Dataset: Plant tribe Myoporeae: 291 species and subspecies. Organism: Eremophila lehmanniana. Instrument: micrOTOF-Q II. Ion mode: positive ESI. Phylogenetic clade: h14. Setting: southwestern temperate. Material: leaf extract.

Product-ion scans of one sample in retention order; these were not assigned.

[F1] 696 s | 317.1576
67.0540 53
69.0693 17
81.0698 16
85.0651 7
95.0856 7
109.1007 72
145.0650 10
147.0809 13
157.0614 8
173.0603 12
175.0771 23
179.0700 8
191.0689 18
193.0868 100
205.0853 10
217.0843 19
227.1066 8
231.1007 13

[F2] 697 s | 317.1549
67.0540 53
69.0705 10
81.0687 17
95.0852 8
109.1011 87
121.0647 8
145.0646 15
147.0794 11
173.0611 11
175.0768 17
177.0874 7
191.0729 13
193.0849 100
203.1057 8
205.0820 11
217.0865 21
231.0992 11
301.1789 7

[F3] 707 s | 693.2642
331.0873 46
505.1319 43
534.2526 40
633.2654 100
634.2612 41

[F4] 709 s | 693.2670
331.0957 33
505.1519 49
506.1236 16
633.2722 100
634.2612 49
675.2784 14

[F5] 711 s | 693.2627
213.1359 15
331.0884 17
332.0935 18
414.6691 16
505.1523 63
506.1775 25
576.9583 15
616.2660 24
633.2783 100
634.2701 43
634.5008 20

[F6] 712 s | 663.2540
345.7701 15
475.1449 74
476.1311 22
547.1826 13
585.2381 19
603.2427 100
604.2538 37
604.3212 14

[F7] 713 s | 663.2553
301.0659 30
302.0553 18
475.1381 97
475.4356 10
476.1402 14
585.2634 26
603.2444 100
604.2665 48
605.2758 14
645.2896 11

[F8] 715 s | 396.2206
67.0542 5
109.1003 10
175.0707 4
193.0859 32
193.1767 3
194.0905 7
203.1055 6
205.0960 3
215.1060 4
217.0798 4
233.1217 4
245.1143 9
301.1768 7
319.1888 100
320.1960 38
321.2026 4

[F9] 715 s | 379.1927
67.0564 9
81.0699 6
85.0615 6
109.1017 51
175.0700 8
187.0805 6
191.0719 8
191.1026 9
193.0849 43
194.0857 9
194.1777 7
217.1269 8
231.0981 6
233.1147 6
245.1178 8
301.1807 15
319.1885 100
320.1941 29

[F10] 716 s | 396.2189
109.0995 15
193.0865 23
194.0880 4
231.1036 3
301.1809 6
319.1889 100
320.1927 20
321.1980 3

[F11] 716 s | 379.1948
67.0528 9
81.0692 6
109.1009 40
193.0851 50
194.0885 10
203.0724 6
203.1007 4
205.0864 4
215.1376 4
217.0829 7
217.1270 6
219.1059 5
227.1032 5
231.1026 6
301.1780 13
319.1892 100
320.1917 23
321.1988 6

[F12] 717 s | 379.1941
67.0540 8
69.0704 3
85.0646 5
109.1009 30
175.0838 5
179.0695 6
191.0745 6
193.0844 51
194.0927 6
203.1089 4
217.0918 4
219.0997 4
227.1079 5
231.1012 4
245.1145 4
301.1781 12
319.1896 100
320.1924 21

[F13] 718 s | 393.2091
69.0693 6
95.0879 6
109.1005 12
189.0921 6
191.0724 5
193.0848 28
205.0867 28
206.0898 6
213.1277 5
227.1391 9
231.1003 12
241.1242 9
241.1590 9
245.1176 5
297.1847 19
301.1797 7
315.1982 8
319.1896 100

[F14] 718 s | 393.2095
95.0862 12
109.0997 16
159.0807 11
161.0951 17
189.0908 21
191.0719 18
193.0871 24
203.0693 15
205.0866 76
215.1062 10
227.1408 21
231.1017 18
241.1226 18
241.1505 18
297.1830 56
298.1865 13
315.1962 26
319.1884 100

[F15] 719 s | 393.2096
95.0850 13
161.0955 24
187.0757 13
187.1077 14
189.0923 22
191.0690 24
193.0867 13
205.0856 100
213.1273 14
227.1413 22
231.1022 28
241.1213 25
241.1545 21
297.1848 67
298.1854 19
315.1981 28
316.1981 13
319.1906 61

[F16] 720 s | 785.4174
205.0859 10
297.1855 10
315.1917 21
316.1974 4
357.2058 87
358.2081 19
375.2159 93
376.2206 22
393.2268 100
394.2295 20

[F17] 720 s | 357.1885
95.0868 28
157.0668 34
159.0800 27
161.0955 100
171.0797 59
173.0951 23
185.0946 63
187.1071 29
189.0900 70
199.1126 59
205.0846 35
213.1269 54
215.1112 27
227.1403 86
229.1272 35
241.1216 75
241.1554 40
297.1867 60

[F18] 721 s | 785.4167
205.0848 9
297.1841 10
315.1949 24
316.1973 5
357.2045 89
358.2104 19
375.2158 93
376.2193 20
393.2256 100
394.2271 20

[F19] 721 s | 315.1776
133.0663 7
145.0641 13
159.0794 16
161.0943 17
187.0741 8
187.1140 9
189.0513 7
189.0892 13
191.0662 6
203.0644 7
205.0852 15
213.0919 8
213.1283 7
227.1048 6
231.1017 17
245.1132 7
300.0601 100
301.0644 17

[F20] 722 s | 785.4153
205.0857 9
297.1862 9
315.1953 27
316.1996 6
333.2042 4
357.2053 87
358.2076 20
375.2166 99
376.2205 20
377.2194 3
393.2269 100
394.2283 23
395.2294 3

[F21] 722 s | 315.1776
69.0688 4
133.0645 3
145.0589 4
147.0778 3
159.0840 6
161.0906 10
168.0081 5
185.0862 3
187.0755 5
187.1090 4
189.0905 6
191.0681 4
203.0733 3
205.0815 7
217.0822 3
231.1025 7
300.0620 100
301.0658 18

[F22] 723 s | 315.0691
145.0670 4
159.0795 6
161.0954 8
168.0068 6
173.0921 4
187.0754 6
187.1063 4
189.0915 6
203.0656 3
205.0854 6
231.1028 4
300.0637 100
301.0645 15

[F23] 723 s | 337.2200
69.0720 8
81.0681 10
93.0689 9
105.0673 27
107.0869 12
119.0839 22
133.1027 8
143.0914 8
145.1148 9
149.0969 56
150.0997 9
163.1134 100
164.1155 14
175.1100 15
217.2170 8
259.2043 18
277.2154 53
278.2163 16

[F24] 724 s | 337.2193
81.0684 10
93.0660 14
95.0839 13
105.0706 30
107.0856 29
109.1021 11
119.0817 20
121.0989 14
133.1000 15
149.0948 64
150.0980 12
161.0967 13
163.1104 100
164.1139 13
175.1128 29
259.2019 21
277.2185 60
278.2154 17

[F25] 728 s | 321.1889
67.0537 12
69.0705 8
109.1017 26
110.1064 6
139.0406 8
147.0793 8
175.0738 21
177.0555 8
177.0873 8
179.0677 11
191.0680 7
192.0734 14
193.0854 100
194.0887 15
201.0862 8
219.1058 6
303.1926 18
319.1898 9

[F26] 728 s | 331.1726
67.0537 77
79.0529 24
81.0700 15
91.0536 17
107.0854 100
108.0874 11
189.0905 21
199.1192 8
201.0553 8
207.0999 39
227.1069 8
231.1086 13
232.1060 12
233.1123 8
245.1158 9
255.1042 18
256.1023 15
273.1212 8

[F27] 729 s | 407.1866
67.0548 9
69.0679 5
95.0856 100
96.0894 9
113.0959 19
189.0876 6
191.0696 5
215.1026 7
227.0748 8
229.0865 12
233.0779 6
241.0818 18
255.1025 8
259.0984 6
311.1633 82
312.1698 13
329.1724 28
330.1795 7

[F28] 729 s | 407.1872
69.0697 7
95.0854 100
96.0875 9
113.0950 41
203.0676 12
215.0689 6
215.1083 7
217.0797 8
229.0844 17
235.0976 6
241.0846 14
255.0995 18
259.0909 5
283.1669 9
311.1609 91
312.1629 20
329.1721 54
330.1766 10

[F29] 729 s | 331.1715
67.0549 86
79.0540 36
81.0708 17
91.0541 9
95.0849 18
107.0848 100
108.0865 12
161.0972 8
187.0756 12
189.0920 15
199.1129 15
207.1024 49
227.1035 18
231.1007 12
232.1105 11
255.0995 43
256.1013 22
311.1539 10

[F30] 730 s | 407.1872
67.0567 6
95.0862 100
96.0882 10
113.0959 25
201.0762 7
203.0708 9
215.1021 8
217.0881 5
229.0847 10
231.0919 7
233.0821 5
241.0816 12
255.0995 8
259.0942 5
311.1636 85
312.1659 20
329.1762 51
330.1809 11
